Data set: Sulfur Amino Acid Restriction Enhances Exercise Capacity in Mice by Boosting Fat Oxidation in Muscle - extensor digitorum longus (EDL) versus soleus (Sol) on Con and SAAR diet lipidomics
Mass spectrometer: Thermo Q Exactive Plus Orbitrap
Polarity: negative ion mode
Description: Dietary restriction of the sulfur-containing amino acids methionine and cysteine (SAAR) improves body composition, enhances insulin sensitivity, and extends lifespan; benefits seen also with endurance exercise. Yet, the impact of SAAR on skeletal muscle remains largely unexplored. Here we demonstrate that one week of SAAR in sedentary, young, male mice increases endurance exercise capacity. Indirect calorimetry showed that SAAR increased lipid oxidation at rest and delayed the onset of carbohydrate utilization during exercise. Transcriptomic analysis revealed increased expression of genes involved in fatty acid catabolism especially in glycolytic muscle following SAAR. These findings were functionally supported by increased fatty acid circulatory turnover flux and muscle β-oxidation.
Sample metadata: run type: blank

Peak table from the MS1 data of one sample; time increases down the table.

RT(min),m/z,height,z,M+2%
20.42,435.928,4.4e4,-,-
20.45,433.244,5.6e4,-,-
20.47,811.588,5.2e4,-,-
20.49,287.150,5.8e4,-,-
20.49,698.604,4.7e4,-,-
20.52,301.202,5.0e4,-,-
20.52,745.279,4.6e4,-,-
20.54,463.234,5.2e4,-,-
20.54,497.215,5.2e4,-,-
20.54,871.623,4.3e4,-,-
20.54,822.606,4.2e4,-,-
20.56,387.166,5.6e4,-,-
20.56,285.171,5.3e4,-,-
20.56,285.098,4.2e4,-,-
20.59,709.646,4.6e4,-,-
20.59,330.919,4.4e4,-,-
20.59,299.223,4.2e4,-,-
20.61,453.395,5.4e4,-,-
20.63,527.254,5.6e4,-,-
20.63,225.113,5.3e4,-,-
20.63,297.170,5.2e4,-,-
20.63,245.139,4.6e4,-,-
20.63,341.206,4.3e4,-,-
20.66,213.113,5.6e4,-,-
20.66,341.270,5.4e4,-,-
20.66,327.254,5.4e4,-,-
20.66,271.192,5.3e4,-,-
20.66,312.299,5.0e4,-,-
20.66,796.411,4.8e4,-,-
20.68,213.077,5.6e4,-,-
20.68,385.187,5.0e4,-,-
20.68,225.186,4.7e4,-,-
20.68,507.280,4.5e4,-,-
20.68,427.354,4.4e4,-,-
20.70,519.280,4.4e4,-,-
20.70,427.234,4.3e4,-,-
20.70,435.928,4.2e4,-,-
20.73,243.899,4.2e4,-,-
20.75,202.940,4.4e4,-,-
20.82,814.601,5.5e4,-,-
20.82,289.129,4.8e4,-,-
20.84,999.770,4.9e4,-,-
20.84,498.171,4.9e4,-,-
20.87,911.819,5.5e4,-,-
20.89,200.859,4.8e4,-,-
20.89,808.278,4.4e4,-,-
20.91,475.256,4.7e4,-,-
